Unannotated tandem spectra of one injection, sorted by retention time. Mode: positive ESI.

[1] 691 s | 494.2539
- 69.045 3%
- 80.017 100%
- 84.048 4%
- 102.046 9%
- 111.039 3%
- 112.955 3%
- 118.052 3%
- 119.053 58%
- 120.116 7%
- 123.088 16%
- 134.091 4%
- 135.070 18%
- 145.106 4%
- 147.113 6%
- 183.997 5%
- 202.073 8%
- 245.226 3%
- 246.078 7%
- 247.265 4%
- 284.128 4%
- 285.219 5%
- 329.209 5%
- 336.074 3%
- 385.348 6%
- 406.954 4%
- 413.403 4%
- 426.733 3%
- 448.054 4%

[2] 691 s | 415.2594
- 118.964 100%
- 129.147 4%
- 133.153 28%
- 135.152 43%
- 147.081 2%

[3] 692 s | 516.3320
- 61.980 41%
- 85.070 5%
- 86.029 15%
- 88.116 4%
- 102.104 100%
- 103.113 34%
- 104.047 26%
- 119.047 40%
- 120.130 13%
- 121.106 3%
- 123.026 5%
- 133.132 5%
- 134.894 9%
- 136.067 5%
- 202.228 4%
- 225.059 6%
- 226.138 8%
- 240.148 6%
- 283.079 4%
- 296.162 4%
- 307.855 4%
- 417.094 7%
- 443.261 3%
- 446.861 4%
- 459.052 5%
- 459.562 5%
- 472.069 5%
- 500.496 3%

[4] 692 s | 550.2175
- 123.062 17%
- 148.903 16%
- 168.969 16%
- 221.016 87%
- 222.098 77%
- 223.080 70%
- 224.121 26%
- 224.760 15%
- 225.086 52%
- 226.033 43%
- 227.027 32%
- 228.134 19%
- 239.072 96%
- 240.121 100%
- 241.069 82%
- 242.092 26%
- 296.825 27%
- 297.891 24%
- 298.993 19%
- 300.105 27%
- 301.934 52%
- 356.102 20%
- 371.114 39%
- 372.049 58%
- 372.376 18%
- 437.060 28%
- 437.465 15%
- 493.248 37%

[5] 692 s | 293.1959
- 57.031 61%
- 80.883 24%
- 84.952 17%
- 102.055 17%
- 111.008 18%
- 121.010 100%
- 122.043 34%
- 123.076 67%
- 124.007 19%
- 143.091 64%
- 144.931 45%
- 161.992 18%
- 171.214 18%
- 175.132 21%
- 179.085 19%
- 181.024 36%
- 190.103 32%
- 196.975 24%
- 197.965 34%
- 201.102 36%
- 202.086 34%
- 207.100 36%
- 228.972 18%
- 243.997 19%
- 248.916 36%
- 264.273 18%
- 274.075 90%
- 275.232 37%

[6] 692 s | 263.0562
- 54.929 38%
- 56.946 32%
- 66.942 23%
- 68.952 55%
- 70.936 21%
- 81.003 15%
- 83.006 47%
- 85.006 34%
- 95.041 47%
- 98.968 15%
- 105.063 16%
- 107.117 34%
- 109.112 24%
- 111.014 29%
- 113.025 42%
- 119.109 29%
- 123.046 22%
- 133.018 100%
- 135.027 41%
- 145.065 21%
- 147.043 18%
- 161.008 18%
- 162.923 21%
- 164.076 43%
- 164.942 64%
- 221.117 80%
- 235.175 16%
- 245.079 27%

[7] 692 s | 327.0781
- 56.979 7%
- 57.973 4%
- 81.013 9%
- 85.097 4%
- 91.027 6%
- 99.072 29%
- 102.116 4%
- 123.061 11%
- 143.034 4%
- 145.141 6%
- 153.140 4%
- 158.989 4%
- 184.226 4%
- 196.135 7%
- 202.061 15%
- 215.107 4%
- 216.134 4%
- 221.059 55%
- 225.074 23%
- 226.965 7%
- 232.962 7%
- 233.857 6%
- 239.038 100%
- 250.162 4%
- 265.066 4%
- 282.176 4%
- 293.353 6%
- 310.045 5%

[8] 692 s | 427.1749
- 56.982 9%
- 70.974 14%
- 81.083 3%
- 97.091 3%
- 121.058 12%
- 133.048 7%
- 139.071 32%
- 149.078 3%
- 157.107 2%
- 167.087 2%
- 185.141 29%
- 203.177 100%

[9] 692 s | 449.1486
- 56.985 3%
- 82.980 3%
- 119.073 3%
- 133.049 3%
- 134.073 3%
- 337.038 61%
- 393.037 100%

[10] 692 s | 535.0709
- 61.916 100%
- 90.973 3%
- 102.093 7%
- 118.928 2%
- 123.038 4%
- 148.999 3%
- 166.976 3%
- 169.148 2%
- 202.135 4%
- 221.123 8%
- 222.798 3%
- 223.206 2%
- 225.123 5%
- 226.114 2%
- 226.887 4%
- 239.034 10%
- 239.995 4%
- 241.013 7%
- 301.066 3%
- 334.662 6%
- 406.137 2%
- 417.282 2%
- 439.452 3%
- 449.276 2%
- 517.059 3%
- 517.385 5%
- 517.922 12%
- 518.401 5%

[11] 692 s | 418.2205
- 119.064 100%
- 120.043 94%
- 121.071 28%
- 122.083 4%
- 135.085 2%

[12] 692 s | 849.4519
- 80.951 5%
- 119.142 100%
- 120.112 49%
- 134.085 4%
- 135.052 27%
- 136.038 5%
- 183.974 4%
- 220.865 8%
- 239.183 4%
- 300.037 4%
- 360.002 5%
- 395.197 8%
- 403.954 4%
- 415.183 6%
- 416.073 10%
- 416.904 7%
- 417.302 7%
- 418.121 6%
- 420.665 5%
- 437.101 21%
- 468.916 4%
- 593.446 4%
- 621.218 5%
- 662.193 9%
- 677.023 7%
- 695.159 4%
- 831.540 7%
- 849.445 7%

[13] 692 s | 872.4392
- 119.127 100%
- 132.930 4%
- 135.071 15%
- 217.275 3%
- 229.270 3%
- 307.251 4%
- 325.352 3%
- 333.340 8%
- 402.041 4%
- 415.132 4%
- 437.092 6%
- 438.197 9%
- 440.970 4%
- 441.312 6%
- 472.263 3%
- 494.445 3%
- 504.901 3%
- 524.280 4%
- 528.011 3%
- 528.771 3%
- 543.208 3%
- 578.351 3%
- 616.222 4%
- 714.697 4%
- 727.332 3%
- 755.941 3%
- 757.339 4%
- 872.435 14%

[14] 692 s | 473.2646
- 58.957 78%
- 82.921 4%
- 98.961 5%
- 119.127 69%
- 120.868 5%
- 123.131 18%
- 133.055 7%
- 136.975 5%
- 156.056 6%
- 160.825 4%
- 207.100 4%
- 215.148 5%
- 216.018 6%
- 217.120 4%
- 254.015 4%
- 291.010 3%
- 332.376 4%
- 337.125 6%
- 346.072 5%
- 349.185 4%
- 381.261 5%
- 391.771 4%
- 406.870 4%
- 408.948 5%
- 455.120 9%
- 455.533 7%
- 456.184 4%
- 473.265 100%

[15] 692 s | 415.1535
- 71.072 3%
- 108.010 3%
- 117.841 16%
- 129.159 9%
- 133.163 67%
- 135.116 100%
- 147.042 4%
- 151.057 5%

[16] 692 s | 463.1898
- 72.951 12%
- 91.085 8%
- 102.036 7%
- 119.031 10%
- 123.149 7%
- 133.065 56%
- 133.992 5%
- 141.039 6%
- 149.015 20%
- 151.018 9%
- 167.059 12%
- 168.963 6%
- 202.171 9%
- 223.125 7%
- 224.991 7%
- 279.027 4%
- 312.802 7%
- 330.173 5%
- 342.986 18%
- 344.876 5%
- 351.070 4%
- 358.893 20%
- 359.444 10%
- 359.962 19%
- 360.340 5%
- 361.012 100%
- 429.204 6%
- 431.052 42%

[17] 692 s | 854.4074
- 119.102 22%
- 122.892 2%
- 132.990 5%
- 189.168 2%
- 202.086 4%
- 216.159 2%
- 265.156 3%
- 285.276 5%
- 322.989 2%
- 346.006 2%
- 414.101 3%
- 437.245 32%
- 437.689 7%
- 438.230 100%
- 439.206 87%
- 440.177 40%
- 537.046 2%
- 539.405 3%
- 574.337 3%
- 599.448 2%
- 644.293 2%
- 717.280 2%
- 725.794 3%
- 837.318 3%

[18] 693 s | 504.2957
- 72.063 7%
- 72.912 3%
- 86.038 7%
- 88.068 100%
- 89.072 29%
- 91.067 4%
- 98.893 3%
- 119.134 62%
- 120.046 9%
- 120.991 6%
- 123.128 4%
- 124.997 3%
- 133.144 4%
- 135.051 6%
- 136.037 6%
- 142.020 6%
- 148.993 4%
- 174.175 4%
- 183.981 4%
- 250.932 6%
- 299.079 3%
- 392.280 3%
- 401.806 4%
- 410.122 6%
- 411.100 3%
- 416.001 3%
- 417.191 4%
- 468.279 9%

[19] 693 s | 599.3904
- 84.078 7%
- 102.077 10%
- 119.048 5%
- 120.895 3%
- 123.117 11%
- 132.948 7%
- 184.116 23%
- 185.093 3%
- 201.822 4%
- 202.124 6%
- 216.175 17%
- 219.117 3%
- 227.062 3%
- 229.221 5%
- 235.091 3%
- 242.007 4%
- 243.071 3%
- 247.920 3%
- 285.267 4%
- 298.183 27%
- 302.008 4%
- 335.170 3%
- 385.181 24%
- 407.362 4%
- 411.100 3%
- 437.163 14%
- 499.313 4%
- 599.391 100%

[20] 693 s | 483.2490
- 68.979 100%
- 80.960 13%
- 84.072 9%
- 95.038 5%
- 119.098 33%
- 123.117 27%
- 137.012 6%
- 138.126 6%
- 149.003 6%
- 184.166 20%
- 191.144 5%
- 202.060 31%
- 216.039 17%
- 234.172 14%
- 235.223 6%
- 284.174 8%
- 291.220 9%
- 334.734 21%
- 342.724 6%
- 349.118 12%
- 364.948 6%
- 391.937 12%
- 412.232 9%
- 415.289 5%
- 423.294 11%
- 439.227 6%
- 451.131 11%
- 465.215 19%

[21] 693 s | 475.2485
- 57.994 5%
- 58.889 2%
- 59.949 32%
- 61.019 4%
- 72.923 4%
- 81.034 4%
- 91.045 5%
- 100.042 5%
- 101.951 2%
- 119.104 100%
- 120.037 18%
- 121.043 2%
- 123.135 7%
- 124.151 4%
- 129.016 3%
- 133.068 7%
- 135.002 12%
- 135.962 4%
- 171.834 3%
- 195.021 3%
- 201.999 2%
- 216.128 2%
- 287.134 2%
- 293.162 2%
- 412.356 3%
- 416.179 5%
- 439.289 17%
- 457.815 3%

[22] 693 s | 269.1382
- 54.955 8%
- 56.953 60%
- 66.989 9%
- 69.000 13%
- 71.069 11%
- 81.095 13%
- 83.110 13%
- 85.004 13%
- 95.126 33%
- 97.044 13%
- 104.911 11%
- 121.099 10%
- 135.055 9%
- 142.070 10%
- 146.977 13%
- 152.902 8%
- 155.090 8%
- 158.967 100%
- 161.189 9%
- 169.001 9%
- 173.120 8%
- 197.147 11%
- 201.145 10%
- 215.033 20%
- 225.207 9%
- 229.029 54%
- 252.971 12%
- 253.293 9%

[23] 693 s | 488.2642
- 58.028 4%
- 74.017 40%
- 75.051 13%
- 76.104 14%
- 98.986 9%
- 102.026 10%
- 119.131 100%
- 120.096 27%
- 121.070 4%
- 123.124 3%
- 129.020 5%
- 133.009 9%
- 135.049 13%
- 136.142 9%
- 183.981 3%
- 202.108 3%
- 267.107 2%
- 281.144 3%
- 282.198 2%
- 390.131 5%
- 401.881 2%
- 415.095 2%
- 416.366 4%
- 472.960 3%

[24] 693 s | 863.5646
- 80.964 9%
- 152.928 7%
- 213.177 6%
- 248.958 8%
- 395.099 5%
- 416.331 7%
- 422.291 9%
- 433.335 8%
- 437.103 100%
- 438.102 61%
- 439.153 36%
- 450.976 12%
- 469.170 8%
- 490.496 5%
- 515.092 11%
- 553.476 5%
- 578.804 10%
- 581.203 7%
- 623.763 8%
- 669.214 6%
- 672.272 6%
- 682.393 6%
- 729.274 5%
- 730.562 5%
- 812.114 5%
- 824.569 5%
- 833.273 6%
- 847.388 4%

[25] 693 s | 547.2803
- 106.976 2%
- 115.976 4%
- 119.046 25%
- 120.051 3%
- 123.147 3%
- 132.939 100%
- 134.177 45%
- 135.092 4%
- 135.948 3%
- 136.982 2%
- 197.188 4%
- 250.227 8%
- 266.102 2%
- 270.081 2%
- 284.748 4%
- 354.252 5%
- 378.968 3%
- 397.773 3%
- 409.068 3%
- 415.181 7%
- 437.278 5%
- 441.740 2%
- 447.202 2%
- 485.240 4%
- 502.421 5%
- 512.323 2%
- 530.394 2%

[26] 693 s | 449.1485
- 56.992 3%
- 83.077 5%
- 90.988 2%
- 98.965 5%
- 119.129 2%
- 123.072 3%
- 133.081 3%
- 134.130 3%
- 135.071 3%
- 141.936 2%
- 179.163 3%
- 202.106 5%
- 209.044 2%
- 211.094 3%
- 284.855 6%
- 320.804 2%
- 337.005 36%
- 337.900 22%
- 338.268 16%
- 354.994 4%
- 393.133 30%
- 394.129 100%
- 414.280 11%
- 432.497 2%

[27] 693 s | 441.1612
- 98.993 17%
- 119.030 100%
- 120.090 2%
- 123.032 2%
- 352.121 7%

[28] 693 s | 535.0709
- 61.975 4%
- 73.024 3%
- 91.045 3%
- 104.078 4%
- 122.018 17%
- 123.108 5%
- 149.052 17%
- 167.065 14%
- 202.093 4%
- 216.082 2%
- 221.145 4%
- 222.938 4%
- 239.074 6%
- 281.057 13%
- 299.033 100%
- 344.885 7%
- 345.310 3%
- 359.060 10%
- 415.082 38%
- 503.138 7%
- 519.140 2%

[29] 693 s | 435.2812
- 56.984 2%
- 68.941 6%
- 70.955 2%
- 81.079 4%
- 84.048 3%
- 87.092 2%
- 99.034 3%
- 102.123 3%
- 107.119 3%
- 108.070 3%
- 110.953 2%
- 119.069 100%
- 120.051 84%
- 121.087 32%
- 122.137 6%
- 129.022 4%
- 132.968 2%
- 136.105 27%
- 137.043 12%
- 137.845 3%
- 147.081 2%
- 202.064 4%
- 283.069 4%
- 284.062 3%
- 285.268 3%
- 335.169 5%
- 417.204 4%
- 418.199 6%

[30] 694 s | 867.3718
- 202.161 4%
- 284.000 5%
- 303.077 5%
- 319.363 4%
- 331.334 5%
- 433.055 6%
- 437.121 24%
- 438.222 37%
- 439.134 24%
- 439.525 4%
- 452.885 6%
- 453.267 39%
- 454.178 90%
- 454.749 11%
- 455.132 100%
- 455.558 5%
- 466.275 4%
- 480.095 4%
- 487.074 8%
- 571.148 4%
- 573.687 3%
- 585.380 4%
- 590.749 10%
- 614.337 4%
- 615.746 4%
- 671.607 3%
- 713.150 5%
- 843.284 4%

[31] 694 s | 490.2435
- 68.961 4%
- 74.070 36%
- 75.078 12%
- 76.006 16%
- 80.920 2%
- 83.076 2%
- 84.916 2%
- 91.005 3%
- 99.098 16%
- 102.117 5%
- 107.038 3%
- 117.037 3%
- 119.157 100%
- 120.119 28%
- 121.022 7%
- 123.018 4%
- 129.075 4%
- 133.038 12%
- 135.004 21%
- 135.970 6%
- 246.092 3%
- 267.050 3%
- 281.264 2%
- 290.340 4%
- 416.141 3%
- 418.715 3%
- 419.845 3%
- 472.190 3%

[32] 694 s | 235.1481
- 54.991 3%
- 56.985 100%
- 81.047 4%
- 84.948 4%
- 95.103 7%
- 100.985 3%
- 105.076 3%
- 107.119 5%
- 109.026 5%
- 110.938 3%
- 119.109 3%
- 120.994 3%
- 123.080 9%
- 133.062 7%
- 135.049 4%
- 137.126 3%
- 147.115 3%
- 156.953 2%
- 159.007 3%
- 161.010 5%
- 163.057 2%
- 175.038 4%
- 179.083 98%
- 193.029 3%
- 216.899 4%
- 217.277 4%
- 219.042 3%
- 220.087 16%

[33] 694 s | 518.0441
- 62.018 100%
- 85.070 8%
- 86.101 16%
- 87.015 6%
- 102.064 85%
- 103.039 34%
- 104.021 17%
- 119.063 47%
- 120.028 13%
- 123.120 20%
- 124.166 6%
- 134.918 7%
- 184.129 8%
- 201.992 18%
- 202.998 6%
- 216.085 9%
- 221.261 9%
- 222.203 10%
- 224.944 13%
- 225.965 8%
- 238.963 9%
- 334.717 7%
- 338.188 6%
- 398.948 5%
- 425.102 6%
- 432.150 9%
- 472.073 20%
- 490.086 6%

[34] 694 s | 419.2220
- 57.050 40%
- 111.051 2%
- 119.017 72%
- 120.067 76%
- 121.040 40%
- 122.101 5%
- 133.136 3%
- 137.160 2%
- 148.974 100%
- 166.969 3%
- 202.141 4%
- 355.263 2%
- 358.979 4%
- 401.045 2%

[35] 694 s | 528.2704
- 83.058 4%
- 101.969 5%
- 110.962 4%
- 114.066 100%
- 115.046 28%
- 119.055 21%
- 119.937 3%
- 123.027 10%
- 135.000 5%
- 139.124 3%
- 150.924 4%
- 157.982 4%
- 159.077 3%
- 166.111 4%
- 189.098 4%
- 201.996 3%
- 209.079 4%
- 251.100 5%
- 267.023 4%
- 276.921 3%
- 306.698 3%
- 326.962 5%
- 328.876 4%
- 341.225 3%
- 437.470 3%
- 469.174 6%
- 510.979 6%
- 511.366 10%

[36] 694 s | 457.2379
- 119.136 100%
- 121.129 12%
- 123.025 18%
- 135.082 7%
- 136.971 18%
- 139.060 5%
- 156.061 5%
- 193.040 6%
- 195.035 6%
- 197.031 6%
- 199.037 6%
- 202.074 9%
- 203.067 6%
- 231.066 5%
- 245.247 5%
- 260.004 5%
- 285.190 6%
- 327.000 5%
- 329.244 4%
- 334.720 6%
- 335.182 5%
- 352.301 5%
- 407.383 5%
- 411.122 5%
- 439.041 12%
- 439.402 9%
- 440.001 5%
- 440.463 5%

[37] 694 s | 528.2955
- 113.986 100%
- 133.059 3%
- 135.069 6%
- 327.144 2%
- 428.223 3%
- 528.294 16%

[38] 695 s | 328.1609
- 56.969 8%
- 81.073 4%
- 85.045 10%
- 88.960 4%
- 90.937 4%
- 98.980 23%
- 102.110 10%
- 111.016 5%
- 123.042 12%
- 143.106 9%
- 144.983 7%
- 166.971 4%
- 196.114 11%
- 202.114 12%
- 216.100 6%
- 221.065 76%
- 225.025 41%
- 227.110 5%
- 229.014 5%
- 232.881 5%
- 234.014 7%
- 239.103 100%
- 240.099 4%
- 251.896 4%
- 265.260 4%
- 275.080 4%
- 293.102 4%
- 310.261 4%

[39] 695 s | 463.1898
- 72.978 13%
- 91.092 11%
- 119.073 11%
- 120.144 4%
- 133.129 5%
- 149.031 11%
- 167.007 8%
- 223.099 5%
- 224.983 4%
- 226.949 4%
- 340.997 15%
- 359.005 100%
- 428.680 2%
- 429.116 36%
- 445.045 5%

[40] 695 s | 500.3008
- 58.948 16%
- 86.034 100%
- 97.121 2%
- 99.127 3%
- 108.862 4%
- 117.059 6%
- 123.109 8%
- 140.037 3%
- 145.160 2%
- 173.117 3%
- 175.013 4%
- 195.202 3%
- 203.112 4%
- 215.877 5%
- 277.237 2%
- 306.040 3%
- 311.136 3%
- 337.175 3%
- 340.713 3%
- 356.013 3%
- 369.122 2%
- 413.427 2%
- 422.120 3%
- 425.196 3%
- 429.172 4%
- 454.190 13%
- 464.183 5%
- 465.244 3%

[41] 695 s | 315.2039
- 54.916 65%
- 55.893 13%
- 57.025 59%
- 69.051 24%
- 71.045 34%
- 81.041 43%
- 90.919 64%
- 92.037 52%
- 93.051 26%
- 97.121 24%
- 99.031 17%
- 102.119 33%
- 121.064 63%
- 123.106 15%
- 133.009 22%
- 149.058 91%
- 149.990 27%
- 150.986 29%
- 185.030 27%
- 187.112 39%
- 202.077 15%
- 203.171 100%
- 225.219 27%
- 226.194 60%
- 226.989 46%
- 254.990 16%
- 269.093 23%
- 297.137 19%

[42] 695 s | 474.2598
- 57.973 6%
- 60.004 50%
- 60.959 7%
- 73.050 3%
- 100.043 3%
- 119.042 100%
- 120.032 23%
- 123.074 5%
- 133.094 9%
- 135.164 15%
- 136.024 5%
- 140.126 3%
- 143.059 6%
- 149.160 6%
- 165.097 3%
- 181.081 3%
- 182.088 3%
- 250.217 3%
- 341.198 3%
- 344.846 3%
- 349.124 3%
- 357.161 3%
- 395.707 3%
- 415.185 4%
- 416.164 4%
- 439.316 16%
- 440.110 3%
- 458.149 6%

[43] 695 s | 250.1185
- 56.995 75%
- 58.021 22%
- 58.966 59%
- 72.958 23%
- 79.016 76%
- 82.060 33%
- 83.998 40%
- 87.021 34%
- 94.947 25%
- 98.996 97%
- 100.860 42%
- 102.105 34%
- 109.140 31%
- 110.059 37%
- 123.102 51%
- 130.059 27%
- 145.012 34%
- 158.874 34%
- 161.185 22%
- 161.853 23%
- 164.065 59%
- 194.107 63%
- 201.900 35%
- 203.953 28%
- 207.936 27%
- 216.032 21%
- 228.930 24%
- 232.028 100%

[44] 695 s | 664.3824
- 114.911 9%
- 174.045 8%
- 202.049 16%
- 239.199 11%
- 282.327 8%
- 330.031 9%
- 339.127 17%
- 375.125 10%
- 429.414 8%
- 436.863 16%
- 437.184 100%
- 438.210 96%
- 439.119 23%
- 445.477 9%
- 483.327 18%
- 486.437 8%
- 525.174 8%
- 526.506 9%
- 558.176 14%
- 577.540 9%
- 580.142 8%
- 587.053 20%
- 603.159 11%
- 606.149 11%
- 608.325 10%
- 618.644 12%
- 628.986 8%
- 647.219 12%

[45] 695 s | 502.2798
- 69.938 3%
- 72.035 11%
- 73.031 5%
- 74.025 5%
- 86.105 5%
- 88.102 96%
- 89.050 35%
- 90.003 100%
- 107.983 3%
- 109.001 4%
- 119.098 68%
- 120.107 16%
- 120.987 5%
- 123.035 9%
- 135.011 9%
- 149.043 10%
- 174.127 7%
- 234.279 4%
- 250.124 3%
- 299.055 9%
- 327.030 4%
- 375.403 4%
- 384.777 3%
- 410.244 7%
- 416.118 4%
- 427.225 7%
- 468.318 6%
- 475.942 3%

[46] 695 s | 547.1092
- 84.009 2%
- 110.950 4%
- 114.138 2%
- 119.044 20%
- 132.045 6%
- 133.017 100%
- 133.992 39%
- 134.970 4%
- 181.955 4%
- 226.964 2%
- 232.127 2%
- 324.023 3%
- 329.165 3%
- 360.961 2%
- 368.293 6%
- 372.129 2%
- 415.144 2%
- 417.116 3%
- 429.144 2%
- 431.061 6%
- 437.152 8%
- 446.032 3%
- 488.839 2%
- 489.143 3%
- 502.015 3%
- 507.863 2%
- 518.159 4%
- 530.133 3%

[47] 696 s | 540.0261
- 100.122 61%
- 123.105 47%
- 126.082 33%
- 184.081 48%
- 193.036 32%
- 216.010 94%
- 223.061 33%
- 224.900 32%
- 240.876 30%
- 250.191 30%
- 300.063 39%
- 300.801 54%
- 301.143 100%
- 302.976 51%
- 338.918 54%
- 346.892 31%
- 352.110 30%
- 355.744 30%
- 357.654 29%
- 376.310 34%
- 381.166 31%
- 416.907 49%
- 418.430 36%
- 436.737 34%
- 440.353 30%
- 448.698 58%
- 518.317 33%
- 522.221 89%

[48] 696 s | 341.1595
- 54.951 21%
- 56.993 4%
- 57.983 3%
- 70.945 4%
- 72.995 91%
- 80.991 3%
- 83.035 4%
- 91.003 92%
- 99.073 100%
- 109.103 5%
- 121.033 3%
- 123.125 3%
- 133.061 11%
- 137.124 3%
- 139.146 3%
- 147.033 5%
- 165.000 8%
- 177.026 78%
- 181.088 3%
- 208.965 4%
- 228.960 4%
- 235.150 3%
- 239.079 3%
- 266.930 4%
- 285.190 5%
- 295.168 3%
- 323.147 6%
- 325.015 40%

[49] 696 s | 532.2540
- 84.118 3%
- 100.137 3%
- 102.050 5%
- 111.022 2%
- 115.947 3%
- 117.006 5%
- 118.129 44%
- 119.127 100%
- 123.136 9%
- 129.046 4%
- 133.141 2%
- 135.000 4%
- 147.130 3%
- 184.176 7%
- 202.035 12%
- 216.117 3%
- 247.172 3%
- 285.118 6%
- 335.691 3%
- 385.052 3%
- 406.792 3%
- 407.160 2%
- 412.659 3%
- 427.202 3%
- 460.209 3%
- 485.435 5%
- 514.259 3%
- 515.284 6%

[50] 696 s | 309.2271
- 56.953 8%
- 59.060 3%
- 68.959 4%
- 73.059 20%
- 81.074 5%
- 82.991 4%
- 91.013 19%
- 95.001 3%
- 100.998 3%
- 109.052 3%
- 111.009 4%
- 121.009 4%
- 123.078 5%
- 136.967 3%
- 139.096 2%
- 160.983 3%
- 165.129 3%
- 209.125 2%
- 221.106 84%
- 225.035 51%
- 227.009 5%
- 237.154 4%
- 238.199 3%
- 239.075 100%
- 265.126 7%
- 275.203 3%
- 283.094 5%
- 293.316 7%

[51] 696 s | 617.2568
- 86.026 3%
- 119.093 3%
- 191.133 4%
- 195.135 3%
- 200.966 2%
- 202.051 5%
- 202.947 3%
- 215.984 4%
- 237.214 3%
- 253.126 3%
- 284.144 3%
- 358.026 2%
- 359.129 3%
- 371.077 2%
- 436.797 6%
- 437.130 100%
- 437.536 23%
- 453.419 3%
- 467.382 3%
- 483.223 3%
- 495.206 2%
- 501.065 2%
- 526.364 4%
- 556.921 2%
- 575.602 3%
- 599.330 4%
- 599.836 2%
- 600.262 2%

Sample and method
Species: Homo sapiens
Acquired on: Orbitrap Eclipse
Material: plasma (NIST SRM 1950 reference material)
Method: MS/MS in quadrupole linear ion trap
Project: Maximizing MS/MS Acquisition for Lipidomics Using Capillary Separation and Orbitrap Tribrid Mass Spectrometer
